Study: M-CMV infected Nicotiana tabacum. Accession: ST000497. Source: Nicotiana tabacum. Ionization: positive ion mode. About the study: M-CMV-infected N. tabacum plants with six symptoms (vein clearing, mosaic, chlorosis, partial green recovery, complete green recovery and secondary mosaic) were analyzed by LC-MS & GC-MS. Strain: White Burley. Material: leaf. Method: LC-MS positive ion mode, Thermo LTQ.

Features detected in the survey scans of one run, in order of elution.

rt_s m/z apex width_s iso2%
281 813.6 2.6e4 3 -
281 777.6 2.3e4 4 -
281 645.4 2.2e4 2 -
281 240.1 2.1e4 2 -
281 648.5 1.6e4 6 -
281 904.3 1.5e4 7 -
281 732.9 1.5e4 4 -
281 466.2 3.1e4 3 -
281 631.5 2.1e4 2 -
281 363.4 1.8e4 5 -
281 400.5 1.4e4 6 -
282 436.3 5.0e4 5 -
282 471.3 3.1e4 3 -
282 293.2 2.9e4 2 -
282 441.3 2.7e4 5 -
282 930.6 2.1e4 2 -
282 734.0 1.8e4 5 -
282 412.4 1.8e4 4 -
282 246.2 1.8e4 5 -
282 389.4 6.0e4 3 -
282 295.2 3.5e4 6 -
282 390.4 3.4e4 2 -
282 677.3 3.0e4 2 -
282 118.1 2.9e4 11 -
282 174.1 2.5e4 5 -
282 114.1 2.1e4 6 -
282 322.3 2.1e4 4 -
282 441.5 1.9e4 5 -
282 474.1 1.9e4 4 -
282 191.1 1.9e4 3 -
282 794.5 1.8e4 3 -
282 411.4 1.6e4 3 -
283 296.0 3.6e4 3 -
283 236.1 3.5e4 3 -
283 479.4 2.6e4 2 -
283 523.4 2.3e4 3 -
283 241.2 1.9e4 4 -
283 540.2 1.8e4 2 -
283 834.7 1.4e4 5 -
283 859.4 2.6e4 4 -
283 367.4 2.1e4 5 -
283 245.2 2.1e4 2 -
283 115.0 1.8e4 13 -
283 518.0 1.5e4 3 -
283 177.1 1.3e4 8 -
284 339.4 4.3e4 2 -
284 239.2 3.1e4 3 -
284 338.3 2.3e4 3 -
284 258.2 1.6e4 6 -
284 106.9 1.4e4 11 -
284 234.1 7.3e4 4 -
284 368.2 4.3e4 3 -
284 309.3 3.1e4 7 -
284 545.6 3.0e4 4 -
284 340.4 2.2e4 3 -
284 539.6 1.8e4 4 -
284 518.6 1.3e4 8 -
285 317.3 2.1e4 5 -
285 687.4 1.8e4 3 -
285 688.6 1.4e4 4 -
285 788.5 6.2e4 6 -
285 501.5 5.7e4 2 -
285 293.3 3.8e4 3 -
285 300.2 3.2e4 5 -
285 588.3 3.2e4 4 -
285 294.1 1.8e4 3 -
285 506.4 1.5e4 2 -
285 488.6 1.3e4 10 -
286 935.4 2.0e4 3 -
286 446.4 1.7e4 3 -
286 804.6 6.2e4 3 -
286 419.2 2.6e4 2 -
286 252.2 1.7e4 3 -
286 836.7 1.6e4 8 -
286 803.3 1.5e4 4 -
286 794.8 4.0e4 3 -
286 295.8 3.2e4 4 -
286 390.3 2.4e4 3 -
286 850.3 2.1e4 4 -
286 442.1 2.0e4 2 -
286 568.6 1.7e4 2 -
286 849.6 1.6e4 4 -
286 869.3 1.4e4 3 -
286 666.3 1.3e4 4 -
286 912.5 1.3e4 3 -
286 519.3 1.3e4 5 -
287 278.6 4.4e4 2 -
287 479.4 4.0e4 2 -
287 263.2 3.1e4 2 -
287 566.6 2.7e4 2 -
287 255.2 2.7e4 2 -
287 567.5 2.4e4 2 -
287 837.6 2.4e4 5 -
287 811.5 2.2e4 5 -
287 359.3 1.9e4 4 -
287 291.2 1.8e4 2 -
287 157.1 1.8e4 10 -
287 589.3 1.6e4 4 -
287 473.7 1.6e4 2 -
287 860.4 1.5e4 2 -
